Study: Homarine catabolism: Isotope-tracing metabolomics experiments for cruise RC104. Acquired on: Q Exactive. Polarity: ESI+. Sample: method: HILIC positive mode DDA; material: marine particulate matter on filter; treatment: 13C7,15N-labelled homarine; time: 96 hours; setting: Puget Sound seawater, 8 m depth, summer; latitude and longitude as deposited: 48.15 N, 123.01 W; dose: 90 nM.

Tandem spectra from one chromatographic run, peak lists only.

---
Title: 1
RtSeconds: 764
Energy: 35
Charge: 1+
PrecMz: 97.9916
productMz: [56.9655]
y: [999]

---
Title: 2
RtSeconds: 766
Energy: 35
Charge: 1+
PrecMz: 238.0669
productMz: [214.9711, 214.9969, 154.0348, 197.0406, 215.0512, 176.9828, 130.0350, 131.0189, 149.0295, 192.0350]
y: [999, 250, 235, 223, 206, 176, 151, 124, 123, 112]

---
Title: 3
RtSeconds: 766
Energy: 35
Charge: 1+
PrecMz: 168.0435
productMz: [145.0276, 102.0222, 120.0326, 163.0382, 122.0118, 168.0436, 140.0221, 145.0096, 125.0381, 163.0198]
y: [999, 872, 655, 355, 323, 198, 172, 132, 119, 101]

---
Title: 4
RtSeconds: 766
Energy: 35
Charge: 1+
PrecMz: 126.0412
productMz: [102.0223, 120.0327, 103.0255, 121.0359, 121.0150, 101.0254, 119.0359, 124.0411, 126.0413, 89.0061]
y: [999, 740, 700, 537, 344, 337, 228, 145, 132, 127]

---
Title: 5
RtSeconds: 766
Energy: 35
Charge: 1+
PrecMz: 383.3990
productMz: [98.9846, 266.9566, 155.0104, 193.1332, 226.9164, 321.1532, 76.0160, 277.7912, 134.9536, 84.0764]
y: [999, 756, 714, 609, 455, 424, 397, 370, 349, 349]

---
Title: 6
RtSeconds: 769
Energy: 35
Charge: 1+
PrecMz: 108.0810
productMz: [108.0810, 103.8640, 68.0628, 50.0720, 50.9171]
y: [999, 14, 11, 11, 10]

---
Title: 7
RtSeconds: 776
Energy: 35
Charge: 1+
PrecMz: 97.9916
productMz: [56.9655]
y: [999]

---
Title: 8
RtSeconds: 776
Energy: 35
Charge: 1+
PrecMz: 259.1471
productMz: [212.9759, 235.9926, 216.0633, 216.0500, 254.0276, 174.9847, 230.9430, 212.9603, 162.0200, 119.0861]
y: [999, 714, 591, 556, 241, 201, 162, 159, 154, 144]

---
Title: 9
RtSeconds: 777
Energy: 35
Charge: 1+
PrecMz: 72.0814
productMz: [72.0814, 55.0550, 57.0580, 56.0502]
y: [999, 128, 47, 7]

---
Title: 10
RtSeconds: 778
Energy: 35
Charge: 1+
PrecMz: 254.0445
productMz: [212.9383, 230.9484, 208.0127, 190.0019, 213.0009, 248.9464, 146.9964, 213.0179, 128.9858, 231.0285]
y: [999, 987, 878, 407, 303, 280, 238, 161, 142, 140]

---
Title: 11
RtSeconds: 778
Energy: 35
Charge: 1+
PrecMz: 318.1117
productMz: [313.1062, 295.0956, 290.0902, 248.0435, 254.0332, 271.9922, 318.1115, 272.0800, 270.0644, 288.0746]
y: [999, 706, 624, 435, 275, 268, 214, 189, 181, 177]

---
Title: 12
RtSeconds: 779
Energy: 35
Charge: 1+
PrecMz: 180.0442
productMz: [56.9655, 134.0125, 116.0021, 97.9917, 152.0228, 157.0284, 139.0182, 153.0096, 134.9990, 74.9760]
y: [999, 779, 727, 463, 151, 121, 109, 59, 41, 23]

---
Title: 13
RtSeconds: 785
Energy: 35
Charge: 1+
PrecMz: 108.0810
productMz: [108.0811, 104.8689, 74.8977, 78.9218, 70.0026]
y: [999, 16, 15, 15, 14]

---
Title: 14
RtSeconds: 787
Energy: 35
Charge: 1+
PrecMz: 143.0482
productMz: [100.1124, 60.9583, 137.9981, 102.0221, 118.0349, 120.0325, 120.0238, 107.9771]
y: [999, 935, 630, 553, 499, 429, 279, 256]

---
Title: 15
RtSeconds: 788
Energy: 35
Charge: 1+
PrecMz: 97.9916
productMz: [56.9655]
y: [999]

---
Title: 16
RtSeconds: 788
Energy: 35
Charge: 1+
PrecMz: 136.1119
productMz: [136.1120, 121.0885]
y: [999, 17]

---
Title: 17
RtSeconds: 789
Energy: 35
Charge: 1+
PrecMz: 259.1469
productMz: [212.9759, 235.9939, 212.9626, 194.9900, 253.9934, 236.0163, 213.0009, 213.1231, 179.9902, 85.0810]
y: [999, 629, 266, 256, 235, 207, 204, 158, 154, 121]

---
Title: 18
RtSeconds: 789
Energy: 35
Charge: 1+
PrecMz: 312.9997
productMz: [91.0547, 176.0254, 289.9637, 158.0150, 149.0229, 199.0410, 153.0090, 134.9988, 181.0305, 289.9418]
y: [999, 567, 501, 477, 285, 267, 240, 187, 171, 124]

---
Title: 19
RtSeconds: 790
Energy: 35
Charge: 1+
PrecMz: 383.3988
productMz: [155.0101, 98.9845, 193.1331, 266.9564, 248.9461, 229.0465, 226.9265, 254.9494, 211.0365, 252.7338]
y: [999, 887, 714, 491, 480, 432, 428, 382, 357, 328]

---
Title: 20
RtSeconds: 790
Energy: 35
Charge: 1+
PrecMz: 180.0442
productMz: [56.9655, 134.0124, 116.0020, 97.9917, 152.0229, 157.0283, 139.0176, 153.0093, 176.0250, 134.9989]
y: [999, 800, 718, 496, 159, 88, 64, 51, 40, 35]

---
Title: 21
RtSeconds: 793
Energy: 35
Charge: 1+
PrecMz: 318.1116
productMz: [313.1061, 290.0900, 295.0954, 248.0435, 254.0326, 271.9920, 318.1116, 270.0641, 272.0435, 288.0748]
y: [999, 585, 531, 418, 282, 230, 186, 164, 162, 154]

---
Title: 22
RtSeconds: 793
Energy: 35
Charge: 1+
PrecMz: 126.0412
productMz: [109.0051, 102.0222, 103.0256, 120.0324, 121.0358, 121.0152, 101.0253, 84.9600, 85.0514, 119.0358]
y: [999, 536, 366, 317, 260, 203, 200, 109, 97, 97]

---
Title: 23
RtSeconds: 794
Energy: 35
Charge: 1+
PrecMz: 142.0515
productMz: [136.9965, 96.0530, 101.0253, 118.9675, 84.0832, 103.0140]
y: [999, 531, 516, 423, 280, 270]

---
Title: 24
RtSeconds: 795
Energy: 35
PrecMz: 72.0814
productMz: [72.0814, 55.0550, 57.0581, 56.0502]
y: [999, 120, 47, 5]

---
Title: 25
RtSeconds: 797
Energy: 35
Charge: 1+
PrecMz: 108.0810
productMz: [108.0810, 79.0430, 100.0238]
y: [999, 16, 14]

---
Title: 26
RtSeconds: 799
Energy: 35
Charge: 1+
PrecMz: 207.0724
productMz: [143.0301, 100.0246, 202.0140, 118.0349, 166.0462, 161.0405, 109.0289, 120.0144, 184.0036, 203.8019]
y: [999, 362, 358, 212, 166, 151, 148, 117, 117, 83]

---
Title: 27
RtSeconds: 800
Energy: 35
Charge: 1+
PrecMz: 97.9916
productMz: [56.9655]
y: [999]

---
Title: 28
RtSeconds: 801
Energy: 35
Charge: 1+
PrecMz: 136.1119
productMz: [136.1120, 121.0886]
y: [999, 18]

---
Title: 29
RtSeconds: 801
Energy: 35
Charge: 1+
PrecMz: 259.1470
productMz: [212.9764, 235.9921, 194.9905, 191.9574, 126.1385, 51.9825]
y: [999, 845, 148, 118, 106, 105]

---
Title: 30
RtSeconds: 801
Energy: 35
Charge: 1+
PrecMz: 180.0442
productMz: [56.9655, 116.0021, 134.0125, 97.9917, 152.0232, 139.0177, 157.0284, 153.0092, 134.9988, 174.9912]
y: [999, 820, 732, 550, 142, 95, 91, 63, 52, 46]

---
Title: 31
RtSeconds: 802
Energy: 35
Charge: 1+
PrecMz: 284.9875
productMz: [261.9782, 173.9922, 267.0645, 150.9763, 192.0034, 270.1205, 203.8866, 228.1684, 138.0218, 143.8955]
y: [999, 248, 191, 164, 159, 157, 142, 137, 122, 121]

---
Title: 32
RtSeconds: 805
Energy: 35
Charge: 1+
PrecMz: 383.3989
productMz: [217.1796, 301.9787, 217.1669, 266.9569, 193.0863, 193.1334, 227.7522, 328.7597, 167.9785, 51.9712]
y: [999, 518, 464, 330, 311, 299, 286, 260, 245, 241]

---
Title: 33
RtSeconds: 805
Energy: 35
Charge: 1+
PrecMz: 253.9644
productMz: [230.9485, 212.9380, 253.9644, 248.9468, 248.9596, 208.0132, 101.1271, 213.0012, 154.1644, 208.7712]
y: [999, 955, 248, 237, 53, 47, 45, 45, 45, 42]

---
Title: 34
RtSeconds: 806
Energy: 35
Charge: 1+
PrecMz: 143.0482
productMz: [137.9983, 60.9584, 102.0223, 100.1123, 120.0237, 120.0328, 119.9880, 111.1419, 81.0882, 108.1376]
y: [999, 953, 777, 716, 568, 390, 318, 295, 293, 274]

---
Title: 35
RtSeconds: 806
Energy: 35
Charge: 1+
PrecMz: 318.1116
productMz: [313.1061, 290.0900, 295.0955, 248.0434, 215.0697, 270.0639, 254.0332, 318.1113, 272.0801, 220.0827]
y: [999, 789, 669, 428, 228, 225, 217, 212, 172, 163]

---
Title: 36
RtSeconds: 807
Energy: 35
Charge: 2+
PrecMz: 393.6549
productMz: [333.1290, 393.6549, 384.6496, 209.0920, 385.1502, 245.1127, 274.9594, 436.1717, 150.0788, 337.2759]
y: [999, 977, 453, 428, 254, 177, 154, 141, 133, 119]

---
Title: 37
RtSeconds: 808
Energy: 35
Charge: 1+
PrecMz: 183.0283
productMz: [155.0067, 136.9962, 178.0226, 160.0121, 110.0715, 166.1337, 154.0100, 183.0279, 136.0000, 135.9915]
y: [999, 807, 534, 349, 186, 102, 52, 51, 42, 34]

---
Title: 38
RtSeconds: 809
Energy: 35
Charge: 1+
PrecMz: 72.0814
productMz: [72.0814, 55.0549, 57.0580]
y: [999, 120, 38]

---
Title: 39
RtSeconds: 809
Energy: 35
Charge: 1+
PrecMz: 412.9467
productMz: [276.0039, 81.0338, 208.9667, 377.2558, 181.9823, 53.9273, 161.9371]
y: [999, 766, 644, 606, 494, 491, 452]

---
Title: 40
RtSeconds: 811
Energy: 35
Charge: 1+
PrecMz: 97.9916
productMz: [56.9655]
y: [999]

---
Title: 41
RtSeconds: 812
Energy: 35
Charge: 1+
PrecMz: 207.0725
productMz: [143.0300, 202.0144, 184.0038, 100.0247, 109.0286, 161.0407, 118.0350, 166.0459, 184.0434, 198.9707]
y: [999, 380, 288, 274, 234, 208, 175, 144, 107, 103]

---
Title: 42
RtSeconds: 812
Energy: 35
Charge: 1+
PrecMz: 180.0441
productMz: [56.9655, 134.0124, 116.0020, 97.9917, 152.0229, 157.0283, 139.0177, 153.0091, 134.9988, 174.9913]
y: [999, 852, 785, 474, 215, 113, 83, 83, 57, 46]

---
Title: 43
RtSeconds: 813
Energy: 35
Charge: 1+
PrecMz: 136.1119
productMz: [136.1120, 121.0887]
y: [999, 15]

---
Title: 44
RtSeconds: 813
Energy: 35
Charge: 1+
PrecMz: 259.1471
productMz: [212.9760, 235.9926, 212.9632, 217.1582, 78.9953, 219.8383, 66.9948, 110.0797, 104.0348]
y: [999, 500, 157, 146, 94, 90, 87, 85, 77]

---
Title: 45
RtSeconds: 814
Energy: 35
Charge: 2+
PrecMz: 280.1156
productMz: [280.1154, 251.9801, 212.9383, 230.9491, 241.0997, 250.6095, 245.1128, 257.1128, 219.4046, 248.0896]
y: [999, 80, 67, 63, 57, 45, 44, 43, 35, 33]

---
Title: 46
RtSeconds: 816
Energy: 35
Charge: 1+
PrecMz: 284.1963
productMz: [220.0821, 239.1387, 261.9779, 175.2229, 156.0756, 130.8350, 125.8843]
y: [999, 991, 400, 355, 315, 290, 275]

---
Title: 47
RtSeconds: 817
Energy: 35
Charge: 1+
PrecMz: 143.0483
productMz: [137.9979, 60.9584, 100.1124, 120.0324, 120.0239, 72.9117, 102.0222, 96.9831, 118.0350, 62.0563]
y: [999, 934, 693, 571, 375, 373, 317, 316, 305, 290]

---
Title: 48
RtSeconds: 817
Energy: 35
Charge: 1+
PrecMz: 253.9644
productMz: [230.9485, 212.9381, 248.9464, 253.9643, 190.9631, 208.0116, 163.9835, 220.0410, 106.1154]
y: [999, 892, 282, 201, 41, 41, 35, 35, 34]

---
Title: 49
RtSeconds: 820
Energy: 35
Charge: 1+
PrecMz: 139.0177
productMz: [56.9655, 97.9917, 116.0022, 134.0931]
y: [999, 126, 81, 47]

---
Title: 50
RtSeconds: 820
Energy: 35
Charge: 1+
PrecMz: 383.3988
productMz: [216.1949, 266.9570, 216.1823, 193.1334, 267.9586, 248.9465, 79.0440, 289.9715, 304.8231, 262.9095]
y: [999, 411, 294, 205, 203, 195, 173, 169, 163, 157]

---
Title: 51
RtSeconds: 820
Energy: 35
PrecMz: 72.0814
productMz: [72.0814, 55.0550, 57.0580, 56.0502, 53.0394]
y: [999, 143, 42, 6, 6]

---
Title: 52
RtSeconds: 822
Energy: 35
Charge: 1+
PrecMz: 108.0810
productMz: [108.0810, 95.9468, 53.0128]
y: [999, 17, 16]

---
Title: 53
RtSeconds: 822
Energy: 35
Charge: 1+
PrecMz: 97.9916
productMz: [56.9655]
y: [999]

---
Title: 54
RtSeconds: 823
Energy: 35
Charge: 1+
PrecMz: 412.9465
productMz: [208.9666, 252.9773, 377.8685, 133.1725, 231.9823, 81.0677, 190.9562, 200.0777, 275.0031, 276.0003]
y: [999, 954, 696, 676, 675, 675, 658, 656, 652, 536]

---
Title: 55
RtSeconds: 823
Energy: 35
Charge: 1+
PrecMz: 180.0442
productMz: [56.9655, 134.0124, 116.0020, 97.9917, 152.0228, 157.0284, 139.0178, 174.9914, 134.9988, 153.0094]
y: [999, 813, 733, 480, 206, 124, 77, 63, 49, 44]

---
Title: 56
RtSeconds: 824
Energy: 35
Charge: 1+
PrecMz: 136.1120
productMz: [136.1120, 121.0887]
y: [999, 14]

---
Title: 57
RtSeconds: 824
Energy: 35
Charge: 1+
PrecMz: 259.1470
productMz: [212.9761, 235.9921, 212.9867, 212.9638, 217.1585, 84.0815, 157.8534, 57.0705, 152.9565]
y: [999, 956, 180, 168, 164, 142, 136, 127, 115]

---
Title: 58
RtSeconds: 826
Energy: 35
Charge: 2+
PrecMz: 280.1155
productMz: [280.1154, 250.6090, 251.9800, 241.0998, 230.9485, 257.1129, 228.5955, 245.1130, 212.9382, 225.0861]
y: [999, 58, 54, 51, 45, 41, 40, 37, 28, 26]

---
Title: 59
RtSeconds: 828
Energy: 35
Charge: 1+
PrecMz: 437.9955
productMz: [218.0448, 274.9592, 239.1485, 344.8840, 75.9601, 110.9146, 117.1473]
y: [999, 653, 268, 198, 177, 174, 162]

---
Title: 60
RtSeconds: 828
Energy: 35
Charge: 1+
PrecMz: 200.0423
productMz: [119.0191, 177.0262, 154.0102, 159.0158, 137.0296, 102.0553, 135.9996, 142.0351, 152.9741, 150.9761]
y: [999, 537, 361, 276, 270, 236, 196, 152, 147, 126]

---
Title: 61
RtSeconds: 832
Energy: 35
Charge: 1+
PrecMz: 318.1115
productMz: [313.1061, 290.0901, 295.0954, 248.0434, 254.0325, 288.0746, 318.1123, 272.0797, 272.0438, 270.0642]
y: [999, 739, 619, 395, 195, 194, 163, 162, 157, 148]

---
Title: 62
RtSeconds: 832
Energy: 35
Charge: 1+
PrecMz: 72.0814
productMz: [72.0814, 55.0550, 57.0580]
y: [999, 139, 52]

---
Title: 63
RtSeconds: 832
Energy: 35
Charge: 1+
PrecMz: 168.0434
productMz: [145.0277, 102.0223, 120.0326, 163.0381, 122.0118, 168.0435, 140.0222, 145.0094, 163.0198, 143.0483]
y: [999, 823, 709, 417, 335, 231, 165, 128, 118, 107]

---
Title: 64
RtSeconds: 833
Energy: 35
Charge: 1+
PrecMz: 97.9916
productMz: [56.9655]
y: [999]

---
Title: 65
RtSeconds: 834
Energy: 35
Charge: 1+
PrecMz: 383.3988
productMz: [266.9573, 248.9464, 193.1332, 267.9583, 378.9550, 203.7950, 79.0177, 377.8084, 103.9675, 78.9948]
y: [999, 768, 547, 467, 391, 388, 336, 322, 311, 304]

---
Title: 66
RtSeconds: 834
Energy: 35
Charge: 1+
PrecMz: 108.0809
productMz: [108.0810, 53.7186, 75.3489, 94.6772, 53.1668, 93.7951, 87.7621, 90.8471, 101.1807, 60.4198]
y: [999, 17, 17, 16, 16, 15, 15, 14, 14, 14]

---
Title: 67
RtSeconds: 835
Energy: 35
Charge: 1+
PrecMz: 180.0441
productMz: [134.0125, 56.9655, 116.0021, 97.9917, 152.0229, 174.9915, 157.0287, 153.0094, 139.0182, 134.9988]
y: [999, 899, 779, 461, 224, 123, 120, 74, 68, 52]

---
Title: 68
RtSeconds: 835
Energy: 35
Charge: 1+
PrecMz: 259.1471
productMz: [235.9924, 212.9758, 212.9607, 221.2617, 209.9673, 217.1584, 221.2513, 104.0400, 102.9110]
y: [999, 867, 282, 255, 219, 193, 143, 123, 101]

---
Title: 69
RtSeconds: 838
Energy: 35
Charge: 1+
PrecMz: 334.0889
productMz: [288.0572, 306.0677, 311.0718, 220.2197, 286.0410, 216.9835, 234.9937, 329.0840, 305.7162, 112.8849]
y: [999, 732, 167, 152, 111, 74, 66, 53, 42, 42]

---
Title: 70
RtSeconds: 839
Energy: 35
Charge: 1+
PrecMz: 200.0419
productMz: [177.0263, 119.0192, 135.9997, 159.0155, 102.0553, 154.0103, 194.9865, 152.9740, 137.0296, 150.9765]
y: [999, 923, 774, 633, 599, 599, 408, 314, 235, 178]

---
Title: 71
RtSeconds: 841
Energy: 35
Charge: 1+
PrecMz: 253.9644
productMz: [230.9485, 212.9381, 248.9464, 253.9643, 208.0133, 61.0788, 190.0284, 71.0751]
y: [999, 875, 213, 211, 37, 32, 30, 27]

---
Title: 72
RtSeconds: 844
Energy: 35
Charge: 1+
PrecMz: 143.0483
productMz: [137.9981, 100.1124, 60.9583, 120.0324, 120.0239, 95.0495, 62.9519, 100.0248, 60.9511]
y: [999, 997, 842, 453, 379, 355, 312, 311, 303]

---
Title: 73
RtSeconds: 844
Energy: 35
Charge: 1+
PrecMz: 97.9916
productMz: [56.9655]
y: [999]

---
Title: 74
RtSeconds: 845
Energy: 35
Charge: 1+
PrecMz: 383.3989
productMz: [214.2415, 266.9573, 301.9968, 193.1340, 248.9465, 308.9341, 362.8818, 75.0383, 177.0297, 122.8948]
y: [999, 227, 175, 127, 94, 94, 90, 74, 73, 70]

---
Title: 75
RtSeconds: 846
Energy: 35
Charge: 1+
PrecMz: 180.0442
productMz: [134.0125, 56.9655, 116.0020, 97.9917, 152.0230, 157.0284, 139.0179, 153.0093, 134.9990, 174.9913]
y: [999, 891, 764, 453, 234, 142, 82, 82, 82, 79]

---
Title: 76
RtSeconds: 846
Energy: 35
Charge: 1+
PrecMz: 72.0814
productMz: [72.0814, 55.0550, 57.0580, 56.0502]
y: [999, 144, 49, 6]

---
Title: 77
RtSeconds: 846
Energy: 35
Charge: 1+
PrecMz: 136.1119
productMz: [136.1120, 121.0887]
y: [999, 18]

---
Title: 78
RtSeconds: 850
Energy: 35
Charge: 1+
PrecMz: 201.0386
productMz: [139.0153, 154.9690, 178.0226, 155.0066, 136.9964, 160.0124, 136.9587, 172.9800, 98.9846, 154.9623]
y: [999, 939, 594, 574, 548, 408, 326, 284, 259, 202]

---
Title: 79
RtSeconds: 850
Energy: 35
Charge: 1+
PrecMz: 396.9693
productMz: [192.9889, 280.9018, 220.2704, 211.0001, 307.3814, 216.0051, 390.4818, 285.7279, 127.1528, 198.8512]
y: [999, 965, 956, 791, 596, 575, 557, 546, 534, 533]

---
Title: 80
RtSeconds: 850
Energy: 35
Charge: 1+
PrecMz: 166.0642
productMz: [143.0301, 100.0247, 102.0222, 120.0326, 118.0351, 161.0406, 120.0143, 82.0143, 143.0482, 84.0119]
y: [999, 802, 801, 600, 478, 307, 297, 152, 128, 116]

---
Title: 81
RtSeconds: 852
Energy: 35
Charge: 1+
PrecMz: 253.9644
productMz: [230.9485, 212.9381, 248.9467, 253.9648, 219.2027, 237.9515, 250.9252, 127.1458, 86.1102, 53.9195]
y: [999, 963, 344, 271, 139, 38, 37, 34, 33, 32]

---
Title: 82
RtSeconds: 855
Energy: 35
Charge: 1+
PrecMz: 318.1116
productMz: [313.1063, 295.0957, 290.0902, 248.0436, 318.1115, 254.0327, 288.0742, 270.0644, 272.0798, 272.0432]
y: [999, 748, 641, 401, 232, 214, 179, 177, 156, 140]

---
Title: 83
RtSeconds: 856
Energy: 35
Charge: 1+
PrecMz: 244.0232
productMz: [197.9917, 179.9810, 100.0247, 118.0350, 221.0075, 202.9970, 215.9563, 233.9665, 238.9716, 238.9350]
y: [999, 394, 361, 305, 248, 177, 105, 103, 81, 56]

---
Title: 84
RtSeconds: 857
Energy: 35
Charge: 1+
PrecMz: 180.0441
productMz: [134.0124, 56.9655, 116.0020, 97.9917, 152.0228, 157.0284, 139.0177, 153.0094, 174.9912, 100.0246]
y: [999, 921, 786, 354, 252, 184, 92, 85, 65, 65]

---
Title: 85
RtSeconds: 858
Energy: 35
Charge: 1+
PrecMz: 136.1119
productMz: [136.1120, 121.0888]
y: [999, 19]

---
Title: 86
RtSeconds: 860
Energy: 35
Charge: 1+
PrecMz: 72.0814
productMz: [72.0814, 55.0550, 57.0580, 56.0502]
y: [999, 133, 42, 6]

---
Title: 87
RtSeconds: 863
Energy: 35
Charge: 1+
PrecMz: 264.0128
productMz: [215.9871, 194.9458, 217.9619, 197.9916, 217.9994, 176.9357, 199.9517, 197.0080, 120.0145, 179.9807]
y: [999, 641, 485, 410, 346, 337, 286, 248, 244, 231]

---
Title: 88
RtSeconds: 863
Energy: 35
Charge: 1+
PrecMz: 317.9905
productMz: [313.1063, 290.0903, 295.0955, 248.0432, 254.0332, 288.0742, 197.9913, 178.9970, 197.0073, 268.0485]
y: [999, 790, 739, 410, 255, 219, 200, 157, 147, 133]

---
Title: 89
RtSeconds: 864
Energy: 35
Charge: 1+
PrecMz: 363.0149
productMz: [133.0277, 251.0465, 237.9709, 151.9133, 63.0746, 307.1091, 113.9947, 145.1449, 175.0886, 89.0887]
y: [999, 95, 54, 49, 48, 47, 47, 44, 43, 38]

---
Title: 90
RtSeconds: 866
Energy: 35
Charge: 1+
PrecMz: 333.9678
productMz: [288.0567, 306.0683, 269.9260, 218.1947, 287.9366, 218.1823, 310.9679, 285.3160, 211.7580, 213.9696]
y: [999, 754, 712, 547, 503, 265, 201, 161, 159, 144]

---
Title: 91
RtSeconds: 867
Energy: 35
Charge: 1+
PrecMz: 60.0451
productMz: [60.0644, 60.0451, 60.0581]
y: [999, 864, 333]

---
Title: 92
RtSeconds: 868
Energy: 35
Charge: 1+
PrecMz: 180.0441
productMz: [134.0124, 100.0247, 56.9655, 116.0020, 118.0350, 97.9917, 152.0227, 157.0283, 139.0176, 174.9383]
y: [999, 746, 698, 607, 593, 240, 224, 124, 112, 72]

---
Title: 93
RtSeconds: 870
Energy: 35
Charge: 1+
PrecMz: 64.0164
productMz: [64.2982]
y: [999]

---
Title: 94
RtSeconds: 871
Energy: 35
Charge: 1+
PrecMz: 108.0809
productMz: [108.0810, 72.2806, 82.4745, 75.4515, 75.4886, 79.1063, 68.5694, 74.5977, 66.4999, 97.7661]
y: [999, 21, 18, 17, 17, 17, 16, 16, 16, 16]

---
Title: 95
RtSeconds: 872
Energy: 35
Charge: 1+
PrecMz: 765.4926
productMz: [133.0277, 248.0214, 230.9946, 363.0150, 593.0040, 478.0087, 219.2015, 219.1884, 271.1192, 379.3382]
y: [999, 949, 311, 249, 211, 161, 139, 71, 50, 50]

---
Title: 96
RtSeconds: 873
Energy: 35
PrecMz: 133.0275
productMz: [67.1516, 82.7415, 70.9078, 51.5428, 61.8690, 72.5283, 57.3915, 106.2213, 109.3588, 71.9475]
y: [999, 924, 802, 797, 797, 773, 752, 748, 722, 713]

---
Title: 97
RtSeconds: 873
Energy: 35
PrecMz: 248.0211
productMz: [133.0277, 224.7425, 62.0521, 133.9693]
y: [999, 218, 155, 148]

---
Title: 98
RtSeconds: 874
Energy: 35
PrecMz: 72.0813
productMz: [72.0814, 55.0550, 57.0580]
y: [999, 112, 37]

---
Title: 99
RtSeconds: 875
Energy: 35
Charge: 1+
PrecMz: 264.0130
productMz: [194.9459, 197.9916, 217.9993, 120.0145, 217.9625, 199.9889, 173.9919, 176.9354, 199.9508, 197.0071]
y: [999, 695, 676, 652, 582, 470, 444, 431, 379, 371]

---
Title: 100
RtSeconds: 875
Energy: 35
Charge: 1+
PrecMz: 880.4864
productMz: [248.0214, 133.0277, 363.0151, 230.9947, 707.9963, 593.0016, 478.0087, 204.0056, 450.3782, 283.8875]
y: [999, 845, 314, 298, 228, 216, 98, 43, 36, 35]

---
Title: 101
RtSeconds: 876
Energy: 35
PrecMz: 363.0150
productMz: [133.0276, 72.9532, 83.0374, 69.8941, 116.0013, 324.2327, 69.9147, 69.9231, 72.9561]
y: [999, 47, 39, 39, 38, 35, 34, 32, 27]

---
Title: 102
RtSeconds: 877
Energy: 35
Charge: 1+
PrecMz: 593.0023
productMz: [248.0213, 133.0277, 230.9946, 363.0153, 116.0020, 141.0880, 296.9282, 295.7960, 343.3218, 139.9378]
y: [999, 990, 254, 59, 27, 27, 22, 22, 22, 22]

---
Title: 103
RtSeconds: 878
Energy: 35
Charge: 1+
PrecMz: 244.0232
productMz: [197.9916, 179.9810, 100.0247, 221.0075, 118.0351, 82.0143, 202.9968]
y: [999, 457, 372, 170, 164, 138, 137]

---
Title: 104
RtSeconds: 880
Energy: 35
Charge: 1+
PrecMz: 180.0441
productMz: [134.0124, 100.0247, 118.0351, 56.9655, 116.0020, 152.0230, 97.9916, 157.0284, 174.9753, 82.0144]
y: [999, 929, 757, 717, 628, 294, 275, 159, 117, 117]

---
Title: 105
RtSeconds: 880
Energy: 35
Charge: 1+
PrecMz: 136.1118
productMz: [136.1119, 121.0886]
y: [999, 19]

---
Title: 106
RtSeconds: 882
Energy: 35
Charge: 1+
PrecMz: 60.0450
productMz: [60.0644, 60.0451, 60.0581]
y: [999, 866, 347]

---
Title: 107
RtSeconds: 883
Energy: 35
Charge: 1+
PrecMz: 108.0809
productMz: [108.0810, 51.8986, 61.0921]
y: [999, 15, 15]

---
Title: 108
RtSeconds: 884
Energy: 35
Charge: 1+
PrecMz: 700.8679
productMz: [470.8802, 275.9305, 257.9202, 373.8961, 276.9146, 488.8799, 372.9127, 311.9388, 391.8954, 355.8865]
y: [999, 948, 633, 630, 556, 526, 484, 479, 456, 264]

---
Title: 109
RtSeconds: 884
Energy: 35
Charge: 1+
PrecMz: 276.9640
productMz: [197.9915, 235.1884, 179.9810, 197.0073, 215.0782, 178.9970, 173.9913, 100.0246, 155.9809, 57.0706]
y: [999, 607, 563, 370, 368, 327, 175, 172, 104, 87]

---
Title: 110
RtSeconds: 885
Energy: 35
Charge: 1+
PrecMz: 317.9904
productMz: [313.1059, 290.0899, 295.0960, 248.0436, 270.0639, 197.9915, 197.0076, 220.7514, 179.9809, 254.0326]
y: [999, 631, 571, 331, 276, 273, 236, 219, 163, 162]

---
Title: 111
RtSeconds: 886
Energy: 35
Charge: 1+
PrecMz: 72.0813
productMz: [72.0814, 55.0550, 57.0580]
y: [999, 115, 41]

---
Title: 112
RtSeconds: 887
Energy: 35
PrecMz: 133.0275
productMz: [72.5143, 64.0438, 98.5994, 127.2587, 75.6597, 75.5650, 53.6528, 53.4682, 50.9753, 82.5889]
y: [999, 988, 984, 895, 886, 867, 836, 819, 806, 792]

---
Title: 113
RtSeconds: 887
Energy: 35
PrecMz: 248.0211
productMz: [133.0277, 220.2267, 220.2144, 205.2014, 130.0502, 66.9223, 181.9216, 150.9330, 141.1598, 138.0637]
y: [999, 618, 586, 350, 349, 330, 303, 294, 286, 250]

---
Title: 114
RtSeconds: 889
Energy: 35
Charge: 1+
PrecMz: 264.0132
productMz: [194.9463, 216.2726, 197.9917, 176.9357, 217.9621, 217.9997, 199.9516, 120.0145, 178.9974, 138.0247]
y: [999, 901, 791, 484, 478, 421, 409, 383, 350, 324]

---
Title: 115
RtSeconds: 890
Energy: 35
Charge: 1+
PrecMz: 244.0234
productMz: [197.9915, 179.9810, 100.0247, 221.0074, 202.9970, 118.0350, 82.0143]
y: [999, 405, 360, 171, 151, 145, 124]

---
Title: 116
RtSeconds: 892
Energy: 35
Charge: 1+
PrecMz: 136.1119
productMz: [136.1120, 121.0887]
y: [999, 18]

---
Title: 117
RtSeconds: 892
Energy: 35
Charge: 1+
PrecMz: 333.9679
productMz: [288.0575, 306.0677, 311.0738, 269.9263, 287.9364, 304.0517, 237.1838, 310.9684, 213.0009, 315.9691]
y: [999, 562, 232, 213, 197, 98, 91, 84, 83, 78]

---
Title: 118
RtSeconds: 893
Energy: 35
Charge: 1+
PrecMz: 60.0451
productMz: [60.0644, 60.0451, 60.0581]
y: [999, 931, 343]
